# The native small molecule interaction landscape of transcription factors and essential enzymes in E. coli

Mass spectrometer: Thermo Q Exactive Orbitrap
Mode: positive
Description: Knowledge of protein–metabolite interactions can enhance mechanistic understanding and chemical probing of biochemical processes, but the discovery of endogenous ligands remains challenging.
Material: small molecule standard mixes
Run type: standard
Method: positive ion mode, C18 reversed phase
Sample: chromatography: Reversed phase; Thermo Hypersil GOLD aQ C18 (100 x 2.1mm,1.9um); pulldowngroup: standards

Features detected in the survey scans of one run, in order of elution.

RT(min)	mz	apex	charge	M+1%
2.86	174.091	4.6e7	1	12
2.86	216.102	9.2e6	1	15
2.86	465.250	7.0e6	1	27
2.86	159.068	6.1e6	1	12
2.86	255.110	5.6e6	1	14
2.86	333.053	2.5e6	1	17
2.86	198.091	8.7e5	1	13
2.86	239.136	8.5e5	1	16
2.86	191.118	8.3e5	1	13
2.86	305.058	8.0e5	1	15
2.86	158.060	7.2e5	-	-
2.86	293.107	5.5e5	1	13
2.86	317.081	5.2e5	1	14
2.86	323.024	5.0e5	1	14
2.86	231.113	4.0e5	1	10
2.86	328.051	3.3e5	1	23
2.86	471.258	3.1e5	-	-
2.86	204.102	2.7e5	-	-
2.86	287.048	2.6e5	-	-
2.86	188.107	2.4e5	-	-
2.86	487.231	2.4e5	-	-
2.86	271.084	2.2e5	1	17
2.87	173.084	1.4e6	-	-
2.87	234.126	5.6e5	-	-
2.87	249.123	3.6e5	1	16
2.94	244.043	2.3e5	1	15
2.96	453.344	4.5e5	1	27
3.01	453.159	7.7e6	1	25
3.03	267.124	6.5e7	1	16
3.03	268.122	7.8e5	1	13
3.03	202.086	3.4e5	1	12
3.03	236.158	2.3e5	-	-
3.10	360.213	5.0e6	1	17
3.10	314.208	2.3e5	1	15
3.14	411.220	1.2e6	1	24
3.19	242.284	2.8e5	1	19
3.21	222.062	4.7e5	1	9
3.21	205.059	4.3e5	-	-
3.21	267.989	3.0e5	-	-
3.23	189.040	7.9e6	1	9
3.23	161.046	3.1e6	1	8
3.23	228.049	1.8e6	1	8
3.23	171.030	1.8e6	1	9
3.23	305.992	1.5e6	1	10
3.23	206.067	1.0e6	1	9
3.23	306.080	4.7e5	1	15
3.23	295.963	2.7e5	-	-
3.23	290.019	2.2e5	-	-
3.25	262.016	5.4e5	1	13
3.25	290.011	5.3e5	1	13
3.27	190.086	5.1e6	1	12
3.27	189.079	6.3e5	-	-
3.27	172.076	4.4e5	-	-
3.27	212.069	3.1e5	1	14
3.36	453.160	5.1e5	1	24
3.41	355.154	5.8e6	1	23
3.41	390.191	2.8e6	1	22
3.41	246.059	2.3e6	1	15
3.41	245.051	1.4e6	-	-
3.41	217.032	1.2e6	1	14
3.41	395.147	7.8e5	1	22
3.41	177.091	7.6e5	1	12
3.41	244.043	6.8e5	-	-
3.41	262.053	6.1e5	1	16
3.41	179.070	5.8e5	1	12
3.41	373.165	5.6e5	1	22
3.41	284.035	5.3e5	1	14
3.41	245.027	4.8e5	1	14
3.41	445.095	3.4e5	1	23
3.41	216.048	2.3e5	1	12
3.43	241.204	3.2e6	2	31
3.43	481.400	2.6e5	1	30
3.47	345.112	1.3e6	1	23
3.47	445.161	3.7e5	1	31
3.50	369.238	6.5e7	1	20
3.50	204.102	4.3e7	1	13
3.50	186.091	3.9e7	1	13
3.50	168.081	4.1e6	1	12
3.50	276.032	3.7e6	1	14
3.50	226.084	2.8e6	1	14
3.50	258.021	2.1e6	1	12
3.50	461.115	1.9e6	1	26
3.50	158.096	1.4e6	1	10
3.50	167.073	1.3e6	1	7
3.50	290.047	1.0e6	1	12
3.50	260.059	6.3e5	1	11
3.50	172.133	4.8e5	1	11
3.50	304.026	4.5e5	1	17
3.50	336.035	4.3e5	1	16
3.50	264.081	4.2e5	1	12
3.50	242.048	4.2e5	-	-
3.50	299.024	4.0e5	1	19
3.50	292.076	3.8e5	1	15
3.50	293.997	3.6e5	-	-
3.50	289.039	3.4e5	-	-
3.50	445.143	3.2e5	-	-
3.50	278.096	2.8e5	1	19
3.50	449.165	2.7e5	-	-
3.50	425.152	2.6e5	1	23
3.50	317.035	2.5e5	-	-
3.50	274.036	2.3e5	-	-
3.52	203.094	2.2e6	-	-
3.52	202.086	6.7e5	-	-
3.52	295.201	4.5e5	1	18
3.55	342.264	2.7e6	1	21
3.57	224.128	2.7e5	-	-
3.60	181.122	8.6e5	1	12
3.64	244.043	6.0e5	1	13
3.64	214.090	4.0e5	1	9
3.69	287.056	5.1e6	1	16
3.69	373.001	5.8e5	1	19
3.73	339.171	4.1e5	1	20
3.79	173.060	5.9e5	1	10
3.79	216.048	2.5e5	-	-
3.81	246.059	1.8e6	1	13
3.81	290.139	3.3e5	1	15
3.82	228.048	2.4e5	1	14
3.84	272.038	1.3e6	1	14
3.84	209.154	3.2e5	1	13
3.84	305.136	2.7e5	1	17
3.84	226.033	2.6e5	1	12
3.84	213.146	2.6e5	1	11
3.86	247.043	6.6e5	1	14
3.86	177.055	4.1e5	1	10
3.86	261.058	3.9e5	1	14
3.86	301.051	3.4e5	1	14
3.86	229.032	2.5e5	-	-
3.86	245.079	2.2e5	-	-
3.90	271.061	1.3e6	1	17
3.92	226.181	3.2e5	1	16
3.92	268.155	2.8e5	-	-
3.94	158.154	1.7e6	1	10
3.94	246.243	3.1e5	1	15
3.94	255.159	3.1e5	1	17
3.99	223.133	3.4e5	1	14
4.01	355.155	1.4e7	1	23
4.01	395.147	2.8e6	1	24
4.01	373.165	2.1e6	1	22
4.01	177.091	1.8e6	1	12
4.01	179.070	1.5e6	1	11
4.01	551.095	1.3e6	1	31
4.01	372.157	1.3e6	-	-
4.01	445.095	7.2e5	1	23
4.01	225.149	3.9e5	1	14
4.04	383.255	1.0e6	1	22
4.04	198.186	3.6e5	1	13
4.04	179.107	2.3e5	1	13
4.06	223.064	3.0e5	-	-
4.08	439.233	2.9e5	1	27
4.10	436.235	4.1e5	1	26
4.10	343.058	2.7e5	-	-
4.14	335.183	4.3e5	1	17
4.14	251.128	3.3e5	1	15
4.14	267.196	2.4e5	1	18
4.15	311.186	1.2e7	1	19
4.15	333.168	3.6e6	1	19
4.15	209.118	1.8e6	1	13
4.15	255.123	1.2e6	1	14
4.15	237.112	1.1e6	1	15
4.15	293.175	8.6e5	1	20
4.15	285.076	4.7e5	1	16
4.15	191.107	4.1e5	1	15
4.15	181.122	3.2e5	1	13
4.15	383.116	3.1e5	1	18
4.15	397.131	2.8e5	1	20
4.17	277.180	1.2e6	1	18
4.17	203.107	8.3e5	1	15
4.17	165.055	7.1e5	-	-
4.17	161.096	7.0e5	1	13
4.17	317.173	6.7e5	1	18
4.17	221.118	4.1e5	1	14
4.17	299.162	3.5e5	-	-
4.17	381.136	2.5e5	-	-
4.19	345.036	2.6e6	1	18
4.24	267.157	1.6e7	1	15
4.24	259.190	1.6e7	1	16
4.24	245.175	8.4e6	1	14
4.24	273.206	7.3e6	1	17
4.24	181.159	5.3e6	1	13
4.24	543.262	4.7e6	1	29
4.24	317.105	4.4e6	1	15
4.24	163.148	3.2e6	1	13
4.24	299.094	2.0e6	1	14
4.24	209.154	2.0e6	1	13
4.24	213.185	1.9e6	1	14
4.24	227.164	1.7e6	1	12
4.24	173.133	1.6e6	1	13
4.24	331.120	1.2e6	1	16
4.24	191.143	1.1e6	1	15
4.24	281.083	1.0e6	1	15
4.24	241.180	1.0e6	1	16
4.24	344.128	1.0e6	1	16
4.24	313.110	7.4e5	1	16
4.24	527.289	6.4e5	1	33
4.24	199.169	5.7e5	1	11
4.24	262.201	4.9e5	-	-
4.24	301.132	4.9e5	1	15
4.24	377.108	4.8e5	1	19
4.24	597.181	4.7e5	1	28
4.24	358.144	4.6e5	1	22
4.24	330.113	3.9e5	-	-
4.24	319.143	3.2e5	-	-
4.24	538.259	3.0e5	-	-
4.24	511.312	3.0e5	-	-
4.24	251.183	2.9e5	-	-
4.24	301.159	2.8e5	1	11
4.24	565.244	2.8e5	-	-
4.24	541.266	2.6e5	1	46
4.24	243.068	2.5e5	-	-
4.26	295.190	1.1e6	1	21
4.26	363.178	7.0e5	1	20
4.26	265.180	6.5e5	1	16
4.26	358.222	3.1e5	1	23
4.27	228.048	6.9e5	1	14
4.29	513.234	2.8e5	1	27
4.29	207.138	2.4e5	-	-
4.31	415.212	1.3e6	1	27
4.33	293.175	1.5e6	1	18
4.33	195.102	7.0e5	1	11
4.33	167.071	2.9e5	-	-
4.33	315.157	2.3e5	1	18
4.33	235.097	2.3e5	-	-
4.37	375.200	2.8e5	1	26
4.39	325.201	7.0e5	1	19
4.40	237.149	9.1e5	1	16
4.40	387.194	6.1e5	1	21
4.40	536.084	2.3e5	1	29
4.44	281.173	2.3e5	-	-
4.46	357.279	2.4e7	1	27
4.46	239.070	8.5e6	1	16
4.46	411.198	3.0e6	1	27
4.46	339.269	1.7e6	1	26
4.46	415.282	1.6e6	1	27
4.46	429.209	7.6e5	1	26
4.46	321.258	5.1e5	1	26
4.46	465.230	4.0e5	1	22
4.46	447.219	3.9e5	1	27
4.46	375.290	3.5e5	1	24
4.46	479.246	3.4e5	1	29
4.46	261.052	3.4e5	1	15
4.46	821.502	3.3e5	1	52
4.46	552.275	3.2e5	1	49
4.46	392.316	2.5e5	-	-
4.46	410.327	2.4e5	-	-
4.46	413.266	2.3e5	1	26
4.46	449.258	2.3e5	-	-
4.47	274.274	6.1e6	1	17
4.47	238.063	4.8e5	-	-
4.47	362.327	2.2e5	1	21
4.49	223.064	3.6e5	-	-
4.49	406.353	2.6e5	1	26
4.51	395.364	5.8e6	1	26
4.51	290.269	1.4e6	1	17
4.51	354.285	8.0e5	1	17
4.51	417.346	2.8e5	1	23
4.51	359.241	2.6e5	-	-
4.53	325.016	2.3e5	1	16
4.54	230.248	6.5e6	1	16
4.56	277.180	3.1e5	1	19
4.58	235.170	2.3e6	1	16
4.58	195.175	7.9e5	1	15
4.58	258.279	5.6e5	1	16
4.62	429.149	2.5e5	-	-
4.62	288.290	2.2e5	1	17
4.62	249.055	2.2e5	-	-
4.63	249.185	1.1e6	1	19
4.65	817.582	6.2e6	1	56
4.65	839.564	1.8e6	1	53
4.65	871.501	7.8e5	1	56
4.65	834.608	5.9e5	-	-
4.65	259.169	3.3e5	1	18
4.65	227.143	2.7e5	-	-
4.65	454.352	2.3e5	-	-
4.65	159.117	2.2e5	-	-
4.67	355.263	7.3e7	1	27
4.67	373.273	3.8e7	1	26
4.67	426.321	1.7e7	1	27
4.67	431.277	1.1e7	1	26
4.67	463.214	4.1e6	1	28
4.67	337.252	3.1e6	1	26
4.67	391.284	2.5e6	1	24
4.67	536.243	1.4e6	1	39
4.67	799.571	1.1e6	1	59
4.67	319.242	9.0e5	1	27
4.67	499.190	7.3e5	1	29
4.67	409.182	6.1e5	1	26
4.67	427.193	6.1e5	1	27
4.67	440.337	5.6e5	1	29
4.67	245.153	4.7e5	1	19
4.67	477.229	4.4e5	1	35
4.67	600.205	4.3e5	1	37
4.67	213.164	3.8e5	-	-
4.67	447.240	3.4e5	1	23
4.67	247.169	3.0e5	-	-
4.67	445.203	2.8e5	1	31
4.67	461.218	2.8e5	-	-
4.67	353.248	2.7e5	-	-
4.67	313.216	2.6e5	-	-
4.67	467.209	2.5e5	1	30
4.67	261.185	2.4e5	-	-
4.67	371.258	2.3e5	-	-
4.67	273.185	2.2e5	-	-
4.68	281.172	2.9e5	-	-
4.83	200.201	3.0e5	-	-
4.84	301.141	3.4e6	1	18
4.84	279.160	2.1e6	1	17
4.84	205.086	1.3e6	1	14
4.84	379.084	4.7e5	1	19
4.88	293.209	2.3e5	-	-
4.94	299.062	2.6e5	-	-
4.99	191.143	3.2e5	1	14
4.99	206.167	2.5e5	-	-
5.07	369.279	8.2e5	1	27
5.07	387.290	5.8e5	1	24
5.08	299.222	4.6e5	1	20
5.10	302.305	1.2e6	1	20
5.12	318.300	4.8e5	1	21
5.14	357.279	5.1e7	1	26
5.14	415.282	9.3e6	1	26
5.14	410.326	4.7e6	1	28
5.14	339.268	4.1e6	1	27
5.14	375.289	1.7e6	1	27
5.14	411.198	1.4e6	1	29
5.14	321.258	1.3e6	1	27
5.14	785.592	1.3e6	1	55
5.14	520.249	7.5e5	1	42
5.14	447.219	6.4e5	1	29
5.14	226.951	5.8e5	-	-
5.14	429.209	5.7e5	1	27
5.14	461.235	5.3e5	1	28
5.14	807.574	5.2e5	1	57
5.14	215.179	4.4e5	1	18
5.14	243.211	4.0e5	1	21
5.14	839.512	3.8e5	1	45
5.14	275.200	3.7e5	1	21
5.14	247.169	3.1e5	1	22
5.14	221.154	2.9e5	-	-
5.14	229.195	2.6e5	1	18
5.14	195.138	2.5e5	-	-
5.14	431.246	2.5e5	1	26
5.14	261.185	2.5e5	-	-
5.14	301.216	2.4e5	1	17
5.14	429.193	2.4e5	-	-
5.14	282.279	2.3e5	1	21
5.14	303.232	2.3e5	1	23
5.15	309.204	1.6e6	1	19
5.15	199.169	6.2e5	1	14
5.15	285.221	2.7e5	1	22
5.15	258.243	2.4e5	1	20
5.17	425.215	3.1e5	1	26
5.19	258.279	3.0e5	1	19
5.19	403.233	2.5e5	1	20
5.33	228.233	6.3e5	1	14
5.39	302.225	3.2e5	1	23
5.41	592.542	6.2e5	1	39
5.46	223.064	7.2e5	-	-
5.46	237.080	5.1e5	-	-
5.46	226.952	2.6e5	-	-
5.46	225.043	2.6e5	-	-
5.46	335.096	2.4e5	1	19
5.48	251.047	2.7e5	-	-
5.50	427.246	1.0e6	1	26
5.50	429.262	9.8e5	1	27
5.50	407.280	9.2e5	1	26
5.50	405.264	3.7e5	1	25
5.55	568.083	2.6e5	1	31
5.59	303.232	2.2e5	1	22
5.61	468.390	6.2e5	1	27
5.61	512.416	5.8e5	1	29
5.61	556.443	4.1e5	1	29
5.61	424.364	3.3e5	1	24
5.61	285.243	3.1e5	1	19
5.61	600.469	2.9e5	1	30
5.61	285.221	2.6e5	1	24
5.68	389.269	9.3e5	1	28
5.70	358.220	8.6e5	1	25
5.74	427.246	8.3e5	1	26
5.74	405.264	3.4e5	1	27
5.79	637.306	4.2e6	1	34
5.79	654.332	9.6e5	1	36
5.79	659.288	6.9e5	1	36
5.81	475.298	6.2e5	1	29
5.81	371.101	3.8e5	1	27
5.81	355.070	2.3e5	1	25
5.83	330.337	2.9e5	1	24
5.86	570.458	6.7e5	1	33
5.86	443.335	4.7e5	1	25
5.86	487.361	2.7e5	1	26
5.86	394.353	2.3e5	-	-
5.88	482.406	1.2e6	1	28
5.88	526.432	9.8e5	1	32
5.88	438.379	7.8e5	1	28
5.88	614.484	4.6e5	1	34
5.88	658.511	3.1e5	1	37
5.88	399.308	2.8e5	1	23
5.95	338.342	2.3e5	1	27
5.97	299.062	1.2e6	-	-
5.97	297.083	1.0e6	-	-
5.97	281.051	3.7e5	-	-
5.97	409.115	3.3e5	1	28
